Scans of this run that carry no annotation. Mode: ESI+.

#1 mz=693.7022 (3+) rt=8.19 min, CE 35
80.309 16% / 86.097 100% / 132.102 35% / 142.123 19% / 173.546 22% / 187.145 14% / 197.129 14% / 211.023 14% / 215.139 18% / 219.134 38% / 283.532 14% / 930.486 18% / 934.985 16% / 1775.964 15%

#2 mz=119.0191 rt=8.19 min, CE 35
55.836 88% / 56.531 86% / 61.168 84% / 61.296 86% / 65.053 76% / 71.448 81% / 72.998 80% / 73.864 86% / 80.341 87% / 93.140 82% / 93.625 97% / 108.409 100% / 116.672 84%

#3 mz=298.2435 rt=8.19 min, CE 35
61.078 5% / 151.821 6% / 157.936 6% / 298.244 100%

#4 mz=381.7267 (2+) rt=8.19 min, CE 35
50.912 39% / 52.242 34% / 61.136 34% / 61.253 43% / 79.104 34% / 80.948 33% / 89.060 100% / 233.163 38% / 253.116 36% / 285.177 35% / 372.134 34% / 508.374 38% / 569.316 49% / 617.211 38%

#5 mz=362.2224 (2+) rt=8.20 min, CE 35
54.551 39% / 80.948 52% / 88.076 49% / 89.060 100% / 104.086 44% / 107.967 79% / 133.087 49% / 149.994 47% / 150.003 37% / 150.012 44% / 173.548 48% / 226.385 39% / 491.150 47% / 500.766 37%

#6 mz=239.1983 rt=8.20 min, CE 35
114.907 7% / 133.111 7% / 206.218 6% / 226.262 6% / 239.199 100%

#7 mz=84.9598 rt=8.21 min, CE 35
61.341 93% / 75.188 92% / 82.050 100%

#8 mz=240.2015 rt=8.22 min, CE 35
57.929 42% / 95.112 46% / 160.836 46% / 240.202 100%

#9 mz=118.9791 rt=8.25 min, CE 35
50.434 70% / 54.446 77% / 57.247 78% / 70.774 91% / 71.464 79% / 72.081 100% / 82.261 79% / 86.679 80% / 87.081 83% / 88.292 82% / 89.751 91%

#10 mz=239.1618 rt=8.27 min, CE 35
80.941 17% / 94.968 18% / 202.129 14% / 239.162 100%

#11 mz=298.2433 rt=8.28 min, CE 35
60.195 5% / 65.088 6% / 97.487 5% / 102.596 6% / 114.530 5% / 183.452 6% / 287.673 7% / 298.244 100%

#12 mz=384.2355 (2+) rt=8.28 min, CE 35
70.052 89% / 87.647 92% / 114.155 97% / 153.264 91% / 171.409 88% / 175.642 94% / 179.818 90% / 218.846 91% / 255.681 92% / 263.774 96% / 423.080 100% / 463.148 97% / 470.881 99% / 673.453 91%

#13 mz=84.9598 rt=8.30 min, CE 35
60.373 83% / 63.754 85% / 70.474 97% / 76.178 100% / 83.087 81%

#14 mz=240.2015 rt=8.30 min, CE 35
53.163 68% / 53.206 79% / 56.796 61% / 72.307 76% / 84.937 75% / 91.293 67% / 173.537 100% / 240.202 89%

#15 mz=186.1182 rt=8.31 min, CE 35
65.044 50% / 93.070 73% / 105.070 59% / 107.086 56% / 133.101 68% / 186.118 100%

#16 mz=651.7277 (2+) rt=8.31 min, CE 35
56.050 12% / 61.011 9% / 70.065 12% / 104.053 100% / 123.251 8% / 133.032 15% / 142.069 9% / 150.059 56% / 213.088 13% / 281.100 17% / 344.128 10% / 511.684 9% / 528.862 8% / 1283.664 9%

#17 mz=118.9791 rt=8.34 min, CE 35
55.865 66% / 64.433 78% / 71.929 82% / 72.081 100% / 92.373 66% / 103.088 75% / 116.173 77%

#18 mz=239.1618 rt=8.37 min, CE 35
53.994 15% / 80.948 17% / 88.943 17% / 93.126 14% / 95.086 20% / 127.112 16% / 128.964 17% / 140.127 18% / 190.936 20% / 216.227 17% / 239.163 100%

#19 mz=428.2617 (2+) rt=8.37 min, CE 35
59.266 27% / 60.295 28% / 70.779 28% / 77.062 25% / 89.060 100% / 116.931 27% / 133.086 58% / 224.823 31% / 309.665 30% / 338.505 26% / 346.841 26% / 410.456 28% / 617.170 31% / 813.522 27%

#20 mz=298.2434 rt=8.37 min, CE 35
130.870 6% / 164.122 6% / 198.212 6% / 208.191 6% / 298.244 100%

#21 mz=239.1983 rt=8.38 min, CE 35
67.054 7% / 139.869 5% / 143.837 6% / 239.199 100%

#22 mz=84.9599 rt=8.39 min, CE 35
53.955 100% / 54.064 97% / 58.543 88% / 60.663 86% / 77.285 96%

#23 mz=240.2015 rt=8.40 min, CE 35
52.082 42% / 213.062 47% / 218.119 41% / 221.744 41% / 240.202 100%

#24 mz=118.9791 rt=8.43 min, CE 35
50.906 79% / 51.953 88% / 52.051 100% / 56.044 76% / 69.070 93% / 72.081 99% / 82.028 69%

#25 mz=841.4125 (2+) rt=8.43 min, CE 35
75.356 41% / 84.256 39% / 110.317 38% / 136.076 100% / 232.941 38% / 235.145 67% / 307.674 45% / 345.215 42% / 511.251 43% / 516.950 46% / 848.324 40% / 998.650 41% / 1240.252 42% / 1433.197 39%

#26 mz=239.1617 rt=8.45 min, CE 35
61.071 16% / 67.055 22% / 71.052 15% / 123.080 19% / 156.981 19% / 173.959 15% / 239.163 100%

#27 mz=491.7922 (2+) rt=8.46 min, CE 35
51.574 41% / 63.723 35% / 80.948 39% / 89.060 76% / 149.970 40% / 149.979 50% / 149.997 52% / 158.187 43% / 168.417 35% / 173.546 100% / 204.193 41% / 210.646 36% / 246.119 38% / 708.243 36%

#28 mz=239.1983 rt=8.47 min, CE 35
57.969 6% / 64.053 6% / 67.047 7% / 119.086 7% / 121.102 8% / 130.851 6% / 147.072 6% / 204.237 7% / 219.927 7% / 239.199 100%

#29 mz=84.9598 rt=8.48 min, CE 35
53.796 91% / 67.379 98% / 69.224 100% / 72.806 95% / 77.680 91% / 81.789 91%

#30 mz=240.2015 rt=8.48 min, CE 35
108.989 61% / 131.160 52% / 162.104 85% / 204.835 58% / 240.203 100%

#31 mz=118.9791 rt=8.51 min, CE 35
57.430 93% / 61.102 87% / 66.935 93% / 67.316 92% / 69.070 100% / 76.666 91%

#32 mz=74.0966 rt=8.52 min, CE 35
54.616 9% / 56.201 9% / 56.926 10% / 61.134 10% / 62.675 13% / 71.059 11% / 74.097 100%

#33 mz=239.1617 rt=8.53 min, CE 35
52.950 11% / 64.991 12% / 67.054 19% / 99.872 13% / 103.884 13% / 103.888 14% / 127.076 16% / 239.163 100%

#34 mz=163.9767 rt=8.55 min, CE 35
55.054 38% / 55.935 43% / 55.946 57% / 57.070 36% / 73.029 58% / 74.032 54% / 90.904 43% / 99.936 45% / 102.137 26% / 117.070 50% / 117.946 100% / 155.201 25%

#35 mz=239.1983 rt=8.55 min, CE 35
57.054 6% / 57.972 6% / 81.070 9% / 105.070 6% / 119.085 6% / 119.841 6% / 128.057 6% / 179.950 7% / 239.199 100%

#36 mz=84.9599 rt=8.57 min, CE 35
59.081 90% / 63.780 83% / 63.946 100% / 65.453 86% / 81.718 94%

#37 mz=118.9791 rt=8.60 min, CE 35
57.575 100% / 63.440 84% / 67.259 83% / 71.014 86% / 105.615 87%

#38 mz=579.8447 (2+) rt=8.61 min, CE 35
60.990 42% / 89.060 100% / 124.339 46% / 133.086 54% / 149.979 42% / 149.988 55% / 149.997 55% / 150.006 52% / 162.468 48% / 200.451 47% / 569.539 41% / 617.189 50% / 779.225 47% / 961.125 52%

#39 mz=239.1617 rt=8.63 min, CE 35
57.943 16% / 81.070 24% / 90.050 15% / 147.137 16% / 171.169 17% / 186.924 19% / 239.163 100%

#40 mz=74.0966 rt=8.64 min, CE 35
56.045 9% / 67.014 9% / 74.097 100%

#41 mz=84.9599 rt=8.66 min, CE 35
59.335 96% / 65.050 76% / 65.090 77% / 73.992 100%

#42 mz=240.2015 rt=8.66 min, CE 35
55.972 57% / 61.088 53% / 145.061 54% / 186.918 53% / 240.203 100%

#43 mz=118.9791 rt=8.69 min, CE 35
53.262 72% / 59.050 83% / 69.241 66% / 74.657 81% / 75.133 81% / 75.136 100% / 110.348 70% / 111.049 70%

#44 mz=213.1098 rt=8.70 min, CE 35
84.960 1% / 213.111 100%

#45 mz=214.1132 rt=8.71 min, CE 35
77.039 3% / 95.050 7% / 125.146 3% / 170.155 2% / 180.809 3% / 214.114 100%

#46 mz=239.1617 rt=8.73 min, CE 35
95.086 37% / 105.034 26% / 119.928 25% / 147.118 24% / 157.815 31% / 157.863 24% / 219.176 29% / 239.163 100%

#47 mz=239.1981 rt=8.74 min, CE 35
63.933 8% / 79.055 8% / 94.117 7% / 109.065 13% / 119.086 10% / 123.044 10% / 239.199 100%

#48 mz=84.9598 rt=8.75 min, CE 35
58.518 98% / 63.160 82% / 67.089 85% / 68.185 78% / 74.686 84% / 82.467 87% / 82.704 100%

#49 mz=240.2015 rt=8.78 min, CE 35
64.950 37% / 71.027 41% / 85.962 42% / 211.240 43% / 240.202 100%

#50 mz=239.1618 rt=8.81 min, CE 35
63.903 14% / 81.070 28% / 86.010 14% / 86.018 14% / 95.086 26% / 105.070 17% / 107.086 21% / 119.086 19% / 123.044 52% / 123.081 31% / 140.139 18% / 239.163 100%

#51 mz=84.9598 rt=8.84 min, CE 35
62.670 74% / 65.092 99% / 65.855 78% / 73.840 72% / 76.374 100%

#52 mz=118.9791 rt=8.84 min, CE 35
54.975 61% / 55.055 65% / 72.081 100% / 79.908 67%

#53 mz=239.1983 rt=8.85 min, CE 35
59.980 9% / 67.055 8% / 80.948 8% / 81.070 13% / 114.116 10% / 123.044 30% / 123.081 22% / 151.076 10% / 239.199 100%

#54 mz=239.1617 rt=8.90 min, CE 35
63.944 13% / 81.070 19% / 123.081 24% / 152.137 17% / 239.163 100%

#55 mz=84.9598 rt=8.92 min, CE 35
52.392 86% / 59.211 98% / 62.633 100% / 62.684 85% / 63.146 93% / 76.706 82%

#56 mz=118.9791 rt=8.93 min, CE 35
57.936 68% / 57.937 69% / 69.070 83% / 72.081 100%

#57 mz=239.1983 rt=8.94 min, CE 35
57.962 6% / 67.054 7% / 80.948 8% / 109.003 7% / 123.044 7% / 239.199 100%

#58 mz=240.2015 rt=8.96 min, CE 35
50.645 47% / 53.775 46% / 62.184 47% / 67.367 58% / 86.317 46% / 98.317 46% / 150.471 47% / 158.083 55% / 169.230 56% / 203.509 52% / 210.545 49% / 240.203 100%

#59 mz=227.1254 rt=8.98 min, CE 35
55.055 16% / 57.070 13% / 69.070 25% / 71.049 14% / 84.960 47% / 161.148 14% / 180.984 15% / 194.223 13% / 211.898 15% / 220.811 13% / 227.126 100%

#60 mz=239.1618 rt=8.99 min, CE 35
78.104 14% / 81.070 13% / 86.078 13% / 119.086 14% / 239.162 100%

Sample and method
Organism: Vibrio cholerae
Acquired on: Thermo Fusion Orbitrap
Method: rp pos
Strain: N16961 background
Material: bacterial cells
Sample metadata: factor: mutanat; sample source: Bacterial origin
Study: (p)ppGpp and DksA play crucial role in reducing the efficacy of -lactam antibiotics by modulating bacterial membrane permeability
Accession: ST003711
